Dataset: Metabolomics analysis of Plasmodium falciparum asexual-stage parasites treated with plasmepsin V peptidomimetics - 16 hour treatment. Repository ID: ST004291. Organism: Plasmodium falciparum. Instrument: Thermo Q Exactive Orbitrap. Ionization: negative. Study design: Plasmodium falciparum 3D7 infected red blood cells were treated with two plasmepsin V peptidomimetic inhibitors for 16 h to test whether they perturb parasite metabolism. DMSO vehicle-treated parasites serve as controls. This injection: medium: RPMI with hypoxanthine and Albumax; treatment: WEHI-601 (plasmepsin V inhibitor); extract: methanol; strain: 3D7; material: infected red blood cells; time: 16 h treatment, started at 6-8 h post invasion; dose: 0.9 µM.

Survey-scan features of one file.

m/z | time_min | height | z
290.868 | 21.79 | 8.0e4 | -
238.908 | 21.80 | 1.6e5 | -
370.970 | 21.96 | 1.1e5 | 1
340.976 | 21.96 | 5.4e4 | -
318.859 | 21.98 | 3.3e5 | -
189.073 | 21.98 | 7.4e4 | 1
271.023 | 21.99 | 1.6e5 | -
171.075 | 21.99 | 5.6e4 | -
279.019 | 22.01 | 1.4e5 | -
319.131 | 22.01 | 1.1e5 | 1
267.008 | 22.01 | 1.1e5 | 1
304.998 | 22.01 | 9.5e4 | -
399.097 | 22.01 | 5.9e4 | -
251.042 | 22.01 | 5.2e4 | -
514.328 | 22.03 | 2.7e5 | 1
393.098 | 22.03 | 6.1e4 | -
485.050 | 22.03 | 6.0e4 | 1
317.874 | 22.03 | 5.5e4 | -
487.306 | 22.04 | 1.5e5 | 1
408.929 | 22.08 | 1.5e5 | 1
158.925 | 22.08 | 8.7e4 | -
260.873 | 22.10 | 1.3e5 | -
294.849 | 22.10 | 8.8e4 | -
146.921 | 22.10 | 6.2e4 | -
398.825 | 22.11 | 7.9e4 | -
276.837 | 22.13 | 7.1e4 | -
229.888 | 22.35 | 9.7e4 | -
272.864 | 22.35 | 6.9e4 | -
514.327 | 22.61 | 2.3e5 | 1
281.023 | 22.61 | 1.1e5 | -
354.992 | 22.61 | 5.3e4 | -
487.306 | 22.63 | 1.2e5 | 1
285.038 | 22.65 | 1.3e5 | -
384.986 | 22.65 | 8.8e4 | -
293.035 | 22.66 | 1.0e5 | 1
319.014 | 22.68 | 8.9e4 | -
203.089 | 22.68 | 5.3e4 | -
299.858 | 23.06 | 6.3e4 | -
264.952 | 23.11 | 9.4e4 | -
96.960 | 23.11 | 6.4e4 | -
